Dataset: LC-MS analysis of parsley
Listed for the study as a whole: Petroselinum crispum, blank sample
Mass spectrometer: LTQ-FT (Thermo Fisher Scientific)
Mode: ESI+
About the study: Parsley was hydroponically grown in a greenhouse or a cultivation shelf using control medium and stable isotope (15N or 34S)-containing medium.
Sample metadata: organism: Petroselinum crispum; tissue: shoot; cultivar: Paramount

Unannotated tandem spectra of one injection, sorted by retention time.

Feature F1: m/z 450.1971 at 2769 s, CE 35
433.0002 [100%], 432.3683 [37%], 414.9989 [18%], 397.1473 [6%], 387.1945 [3%], 344.1786 [2%], 288.0002 [6%], 281.2162 [4%], 276.9270 [3%], 273.3091 [2%], 248.9659 [11%], 248.1424 [3%], 230.7370 [4%], 185.0035 [7%], 182.0181 [3%], 167.0002 [2%], 139.0716 [3%]

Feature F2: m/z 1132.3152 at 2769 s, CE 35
1026.4574 [61%], 863.4178 [100%], 793.1807 [82%], 594.3639 [91%]

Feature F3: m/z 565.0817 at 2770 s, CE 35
433.0134 [43%], 403.1520 [3%], 271.0468 [100%]

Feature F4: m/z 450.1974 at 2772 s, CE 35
433.7834 [2%], 432.9534 [100%], 432.2957 [18%], 431.3980 [3%], 422.5194 [3%], 415.0295 [13%], 399.3550 [3%], 396.7914 [9%], 390.2332 [2%], 379.0971 [3%], 373.0966 [2%], 351.2441 [5%], 308.3259 [2%], 300.2776 [3%], 289.1003 [4%], 274.3330 [2%], 248.9566 [2%], 167.0997 [13%]

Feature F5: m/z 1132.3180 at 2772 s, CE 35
952.5247 [59%], 849.7556 [100%], 632.2889 [78%], 495.1899 [40%]

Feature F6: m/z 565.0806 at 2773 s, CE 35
433.0495 [42%], 403.1417 [3%], 271.0269 [100%]

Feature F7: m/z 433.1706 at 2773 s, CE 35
416.1827 [3%], 272.0641 [100%], 271.0813 [43%]

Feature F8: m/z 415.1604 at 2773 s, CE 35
406.2627 [13%], 397.1383 [100%], 387.0595 [6%], 385.6512 [9%], 378.8876 [15%], 371.3497 [7%], 369.7134 [7%], 353.2385 [8%], 351.3792 [5%], 349.1547 [17%], 343.1528 [6%], 337.1409 [17%], 335.0997 [8%], 329.2955 [7%], 327.1240 [12%], 293.0526 [8%], 289.0591 [22%], 283.0649 [6%], 279.0400 [13%], 275.1091 [14%], 257.1495 [6%], 247.1948 [7%], 245.1334 [7%], 233.0987 [7%], 229.0131 [15%], 217.2273 [6%], 166.9740 [25%], 133.0140 [7%]

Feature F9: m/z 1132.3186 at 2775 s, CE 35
1115.0831 [100%], 917.7584 [72%], 848.6295 [44%], 593.2059 [72%]

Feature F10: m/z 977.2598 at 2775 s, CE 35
880.2321 [79%], 543.0109 [100%]

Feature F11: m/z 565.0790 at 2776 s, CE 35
433.0649 [40%], 403.1544 [3%], 271.1223 [100%]

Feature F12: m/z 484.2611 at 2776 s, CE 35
475.2945 [2%], 466.2427 [16%], 455.9690 [5%], 360.0333 [3%], 356.1699 [7%], 338.8218 [100%], 334.6725 [10%], 320.9738 [61%], 320.1242 [21%], 309.8776 [2%], 243.0131 [2%], 235.9612 [2%], 173.0580 [38%], 162.9384 [13%]
